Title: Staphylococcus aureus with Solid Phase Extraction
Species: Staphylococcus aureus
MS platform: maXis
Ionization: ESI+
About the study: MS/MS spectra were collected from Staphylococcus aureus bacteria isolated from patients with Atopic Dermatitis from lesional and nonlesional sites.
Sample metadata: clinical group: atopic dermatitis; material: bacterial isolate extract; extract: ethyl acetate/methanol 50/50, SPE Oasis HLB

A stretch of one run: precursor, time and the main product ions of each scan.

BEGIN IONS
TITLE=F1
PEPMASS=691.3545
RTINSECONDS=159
110.0725 50
235.1213 93
249.1244 83
266.1279 94
296.1624 38
364.1810 41
544.2823 84
573.3107 42
628.3001 46
691.3546 100
END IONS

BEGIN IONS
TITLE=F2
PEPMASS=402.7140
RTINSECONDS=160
200.1372 100
201.0398 9
209.1279 10
222.1186 9
228.1326 53
251.1172 10
296.8972 9
313.1823 12
348.1858 9
387.2027 17
END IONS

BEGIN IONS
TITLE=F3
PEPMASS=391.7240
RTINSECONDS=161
130.0491 16
147.0755 39
183.1077 11
183.1483 8
200.1385 100
201.1414 8
228.1332 58
248.1224 24
308.1977 28
325.1770 7
END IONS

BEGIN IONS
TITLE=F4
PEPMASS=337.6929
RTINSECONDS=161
86.0966 43
175.0136 19
185.1672 100
205.1175 24
213.1554 31
217.1197 28
236.1426 19
244.1332 28
245.1427 28
330.1739 19
END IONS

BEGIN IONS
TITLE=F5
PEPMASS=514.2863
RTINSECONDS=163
104.0530 16
162.1056 13
195.1150 16
211.1413 13
229.1560 100
245.1269 14
267.1099 17
269.1090 18
512.2505 18
512.3188 15
END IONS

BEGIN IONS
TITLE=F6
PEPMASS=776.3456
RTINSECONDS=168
136.0764 15
203.1018 100
229.1488 8
340.1475 30
411.1895 28
574.2433 44
575.2595 19
773.4391 20
774.4368 8
776.3462 29
END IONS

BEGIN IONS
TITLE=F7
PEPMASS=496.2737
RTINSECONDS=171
129.1129 10
183.1475 26
230.1044 10
238.1151 11
266.1138 59
351.2005 100
379.1947 63
380.1954 15
381.1917 13
496.2726 50
END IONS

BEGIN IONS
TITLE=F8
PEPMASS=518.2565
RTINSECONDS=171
116.0764 9
217.1331 11
266.1886 8
279.1418 10
306.1104 17
397.1715 16
405.7162 9
419.1906 35
516.2459 9
518.2571 100
END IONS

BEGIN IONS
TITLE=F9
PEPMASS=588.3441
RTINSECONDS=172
183.1492 15
184.1478 7
211.1424 13
235.1553 19
263.1501 38
326.1719 9
326.2033 15
473.2902 31
474.2990 12
588.3460 100
END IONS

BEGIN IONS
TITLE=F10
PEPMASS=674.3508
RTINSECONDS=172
198.1195 16
217.1331 23
218.1342 17
226.1192 26
245.1202 26
268.1320 15
294.1855 14
341.1830 17
436.6848 15
674.3469 100
END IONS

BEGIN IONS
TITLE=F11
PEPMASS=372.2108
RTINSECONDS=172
116.0734 62
132.1032 51
184.1148 39
214.1194 67
217.1322 44
228.0884 39
229.1504 61
230.1112 100
245.1289 57
278.1530 53
END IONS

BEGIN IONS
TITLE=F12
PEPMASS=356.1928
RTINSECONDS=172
114.0808 10
148.0578 11
176.1149 17
209.1297 18
211.1467 11
215.1210 13
297.1891 11
316.1984 11
317.1085 11
356.1888 100
END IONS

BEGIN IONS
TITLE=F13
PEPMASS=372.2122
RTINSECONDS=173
107.0510 45
130.0492 45
183.1535 100
195.0707 47
197.1204 41
203.1351 39
214.1273 58
230.1110 99
278.1531 41
286.1831 49
END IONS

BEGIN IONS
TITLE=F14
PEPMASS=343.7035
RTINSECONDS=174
116.0703 5
156.1593 5
169.1117 7
197.1068 7
214.1279 7
229.1557 100
230.1560 13
278.1573 5
311.1810 9
312.1805 5
END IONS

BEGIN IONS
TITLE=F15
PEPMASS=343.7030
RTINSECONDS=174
112.0877 5
169.1034 4
183.1429 8
198.1003 4
214.1297 18
229.1527 100
230.1599 10
231.1586 4
278.1561 4
311.1786 5
END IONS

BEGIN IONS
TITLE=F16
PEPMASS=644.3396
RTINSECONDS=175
183.1492 67
211.1465 33
229.1575 26
247.1289 24
254.1735 28
289.1232 25
343.1986 77
447.2343 44
608.2590 35
644.3362 100
END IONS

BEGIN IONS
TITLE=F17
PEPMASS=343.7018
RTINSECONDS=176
169.1067 10
186.1353 5
197.1033 8
214.1295 21
217.1331 4
229.1543 100
230.1573 14
278.1565 5
295.1899 3
311.1810 7
END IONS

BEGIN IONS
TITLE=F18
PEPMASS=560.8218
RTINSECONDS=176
130.0470 16
147.0764 39
211.1440 10
226.1150 20
243.1095 13
248.1228 49
453.2450 20
454.2497 10
555.3151 100
556.3109 23
END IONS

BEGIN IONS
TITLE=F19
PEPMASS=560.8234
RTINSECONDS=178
130.0497 25
147.0750 90
248.1219 100
249.1263 20
308.1887 23
313.1207 20
340.1603 46
453.2416 38
555.3165 89
556.3117 25
END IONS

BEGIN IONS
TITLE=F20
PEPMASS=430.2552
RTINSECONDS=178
121.0796 25
173.0739 26
203.1411 25
216.1210 100
217.1328 68
230.1129 33
245.1311 33
263.1256 24
293.0272 26
359.1975 27
END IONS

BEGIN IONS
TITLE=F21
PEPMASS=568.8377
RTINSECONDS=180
184.1562 8
213.0860 9
226.1189 26
228.1716 11
230.1130 100
231.1085 22
232.1136 7
244.1249 10
261.1363 7
470.2391 8
END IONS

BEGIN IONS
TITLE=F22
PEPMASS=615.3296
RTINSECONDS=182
173.1258 100
183.1451 44
198.1199 52
201.1224 92
248.1307 86
515.7617 50
555.3158 65
577.2964 58
578.2943 35
615.3249 42
END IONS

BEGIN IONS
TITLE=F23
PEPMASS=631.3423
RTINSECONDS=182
183.1519 56
184.1469 29
199.1323 33
211.1495 38
217.1324 50
245.1252 29
257.1873 27
284.1368 32
330.2035 89
631.3477 100
END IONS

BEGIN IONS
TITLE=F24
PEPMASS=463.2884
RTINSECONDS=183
118.0841 100
120.0856 21
129.1044 46
226.1178 76
227.1275 21
228.1693 49
231.1699 70
340.1990 37
453.2852 21
461.2026 26
END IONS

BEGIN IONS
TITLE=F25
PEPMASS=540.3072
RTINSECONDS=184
173.1312 10
183.1492 9
200.1397 29
215.1376 100
216.1398 12
228.1339 64
316.1820 28
340.1580 13
409.2424 10
427.2531 30
END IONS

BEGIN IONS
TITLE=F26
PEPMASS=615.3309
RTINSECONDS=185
150.0645 48
173.1279 88
226.1191 85
230.1143 75
273.1334 48
278.1528 51
302.1685 50
425.2515 53
555.3114 100
577.2830 85
END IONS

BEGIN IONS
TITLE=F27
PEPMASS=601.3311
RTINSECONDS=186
183.1469 32
211.1423 40
249.1679 18
277.1627 32
284.1404 11
300.1895 64
301.1887 17
302.1520 15
555.3132 31
601.3368 100
END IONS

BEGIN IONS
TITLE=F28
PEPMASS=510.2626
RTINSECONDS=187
104.0520 51
110.0658 31
120.0813 48
166.0840 82
235.1186 70
248.1155 32
266.1252 100
278.1465 45
297.1247 54
363.1822 32
END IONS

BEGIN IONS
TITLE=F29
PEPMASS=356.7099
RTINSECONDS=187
180.0787 5
181.0992 3
183.1212 4
199.0883 4
223.1169 7
229.1526 100
230.1561 20
240.1440 23
241.1485 5
300.1699 6
END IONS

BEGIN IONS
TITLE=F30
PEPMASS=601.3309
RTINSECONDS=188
164.0798 13
183.1480 46
211.1451 12
249.1657 13
277.1675 38
284.1341 12
300.1904 45
341.2078 12
555.3168 22
601.3364 100
END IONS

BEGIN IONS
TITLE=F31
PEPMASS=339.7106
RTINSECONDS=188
98.0931 22
99.0941 15
148.0781 14
158.0585 18
197.1261 13
211.1763 40
239.1740 80
244.1275 100
245.1293 17
336.2261 45
END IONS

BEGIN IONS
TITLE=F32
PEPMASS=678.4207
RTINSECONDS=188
205.1158 20
211.1827 16
239.1747 48
244.1299 100
295.1758 12
336.2344 13
435.2959 19
441.2641 12
527.2827 14
678.4202 56
END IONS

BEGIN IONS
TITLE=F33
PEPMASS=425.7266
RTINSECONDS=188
111.0756 29
176.0685 21
222.0174 22
230.0826 34
230.1134 100
235.1028 21
257.1248 30
261.9669 23
278.1251 22
411.1988 29
END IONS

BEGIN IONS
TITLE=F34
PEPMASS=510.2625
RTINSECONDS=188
104.0507 86
120.0796 66
166.0832 100
198.1300 30
229.1526 54
235.1194 83
249.0929 32
266.1200 72
276.0987 30
297.1185 35
END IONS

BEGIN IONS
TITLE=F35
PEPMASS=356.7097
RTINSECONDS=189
116.0646 15
183.1108 12
193.0926 14
216.1174 12
229.1524 100
239.1799 13
240.1432 30
304.1833 13
337.1905 17
355.1744 22
END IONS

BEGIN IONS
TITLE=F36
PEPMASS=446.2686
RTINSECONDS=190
193.1284 10
198.1021 8
211.1445 8
226.1187 9
229.1077 8
229.1539 47
230.1558 10
326.2047 100
327.2073 12
340.1605 26
END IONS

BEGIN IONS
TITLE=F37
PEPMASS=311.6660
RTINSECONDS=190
93.0476 14
110.0719 11
115.0827 11
116.0716 100
120.0823 13
235.1401 29
245.1302 17
261.1225 11
263.1365 39
303.1119 11
END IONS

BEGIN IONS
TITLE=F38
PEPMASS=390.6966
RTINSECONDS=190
110.0708 32
116.0732 39
140.0709 35
143.1172 36
171.1143 81
181.0938 26
193.0963 100
235.1427 25
310.1558 27
352.1811 27
END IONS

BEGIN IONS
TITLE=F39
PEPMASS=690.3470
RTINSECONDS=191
235.1156 82
251.1511 44
266.1207 64
278.1455 65
296.1595 57
323.1766 46
361.1935 49
428.2112 100
476.2708 47
631.2777 62
END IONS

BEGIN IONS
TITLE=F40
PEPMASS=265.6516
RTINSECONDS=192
86.0984 100
95.0885 16
107.0486 21
115.0844 29
127.0800 16
132.1012 18
139.0740 19
155.0772 34
183.1460 17
229.1514 36
END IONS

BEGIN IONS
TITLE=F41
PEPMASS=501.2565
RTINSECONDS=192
173.1306 8
183.1425 4
195.1154 4
201.1236 6
213.0879 11
230.1124 100
231.1177 6
245.1250 5
252.1330 6
348.1883 8
END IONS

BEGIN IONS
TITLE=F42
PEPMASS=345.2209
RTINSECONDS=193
86.0959 3
110.0714 20
178.1302 11
183.1485 6
206.1288 3
223.1522 18
229.1536 100
230.1562 8
251.1476 49
252.1552 3
END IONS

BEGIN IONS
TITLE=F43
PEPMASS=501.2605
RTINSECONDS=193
155.0778 7
173.1282 13
183.1478 9
201.1218 8
213.0830 9
217.1295 8
230.1118 100
231.1172 11
326.2024 7
337.2205 9
END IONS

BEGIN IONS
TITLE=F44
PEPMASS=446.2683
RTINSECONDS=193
98.0587 18
101.0718 14
124.0716 13
226.1201 24
229.1522 67
276.1089 12
295.1433 15
326.2086 100
332.1938 14
436.2102 21
END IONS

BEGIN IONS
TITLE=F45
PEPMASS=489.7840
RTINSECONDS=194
173.1265 27
201.1195 12
226.1193 15
229.1536 50
312.1651 6
326.2056 100
327.2054 22
340.1624 24
425.2599 8
453.2402 16
END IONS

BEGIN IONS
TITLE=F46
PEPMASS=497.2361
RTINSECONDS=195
116.0698 100
117.0735 10
136.0738 23
173.1270 14
212.0647 9
230.0772 16
261.1255 10
328.1409 7
358.1283 12
376.1897 25
END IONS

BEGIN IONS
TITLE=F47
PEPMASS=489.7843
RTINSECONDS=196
173.1268 18
201.1192 10
226.1170 10
229.1546 30
230.1540 9
326.2063 100
327.2105 12
340.1600 16
425.2515 3
453.2451 14
END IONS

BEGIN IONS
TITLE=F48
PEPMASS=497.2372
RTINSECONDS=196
116.0699 100
117.0703 12
136.0725 12
185.0533 13
230.0762 24
230.1119 13
233.1250 24
261.1206 18
341.1160 10
376.1896 13
END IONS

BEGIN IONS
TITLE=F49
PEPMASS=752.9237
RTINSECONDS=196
215.1384 73
216.1395 13
226.1185 26
340.1618 35
425.2424 15
453.2443 21
537.3018 11
545.2843 9
653.3586 100
654.3712 22
END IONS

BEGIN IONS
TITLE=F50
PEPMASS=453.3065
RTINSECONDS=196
87.0574 16
183.1450 20
221.0959 23
225.0112 21
229.1521 18
285.1680 21
298.1024 16
340.2200 31
428.2908 18
453.3011 100
END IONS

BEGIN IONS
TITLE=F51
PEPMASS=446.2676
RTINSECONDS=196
120.0820 30
157.0499 25
198.1196 29
213.1489 26
229.1554 95
232.0912 30
244.1435 28
326.2015 100
340.1534 29
436.2506 30
END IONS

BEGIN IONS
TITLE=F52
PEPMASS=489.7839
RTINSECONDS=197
173.1306 19
201.1283 13
226.1204 8
229.1547 39
326.2066 100
327.2065 15
328.2150 9
340.1633 16
426.2301 9
453.2452 9
END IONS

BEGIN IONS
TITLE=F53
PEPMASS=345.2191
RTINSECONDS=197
110.0594 14
110.0722 14
138.0638 14
178.1323 37
182.0782 16
201.0763 22
223.1508 34
229.1515 100
251.1456 66
252.1373 17
END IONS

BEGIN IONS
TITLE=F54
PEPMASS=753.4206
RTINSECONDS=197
183.1475 20
215.1390 81
226.1170 61
340.1656 35
425.2513 15
453.2349 15
635.3560 19
653.3010 16
653.3603 100
654.3637 46
END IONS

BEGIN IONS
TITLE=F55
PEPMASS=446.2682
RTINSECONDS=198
116.0730 51
183.1442 54
198.1182 64
201.0331 51
226.1154 49
229.1485 100
326.2117 97
327.2083 51
340.1514 65
341.1726 51
END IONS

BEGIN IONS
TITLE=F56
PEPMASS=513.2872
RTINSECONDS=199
171.1479 18
195.1083 4
199.1426 19
217.1306 8
245.1124 100
246.1119 15
342.1823 7
427.2687 5
455.2632 10
472.2955 4
END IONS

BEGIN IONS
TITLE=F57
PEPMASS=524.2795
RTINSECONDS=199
171.1493 51
199.1180 49
199.1444 100
200.1435 40
245.1100 38
245.1286 43
282.1344 40
425.2141 63
425.7014 50
508.2466 41
END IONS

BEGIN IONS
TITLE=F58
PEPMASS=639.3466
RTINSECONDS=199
129.0733 14
201.1383 39
229.1306 13
229.1625 16
257.1266 78
258.1268 21
411.1703 11
411.2007 12
637.2988 13
639.3533 100
END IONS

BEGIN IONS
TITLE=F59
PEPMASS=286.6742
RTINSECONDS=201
86.0959 100
120.0810 70
132.1022 73
167.1205 17
169.1320 49
195.1143 22
197.1279 96
198.1301 18
217.1287 19
245.1271 38
END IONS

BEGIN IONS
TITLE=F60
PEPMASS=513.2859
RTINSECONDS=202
120.0760 9
171.1478 16
199.1426 27
217.1278 11
245.1131 100
246.1149 7
342.1711 6
358.2031 7
427.2709 10
472.2894 10
END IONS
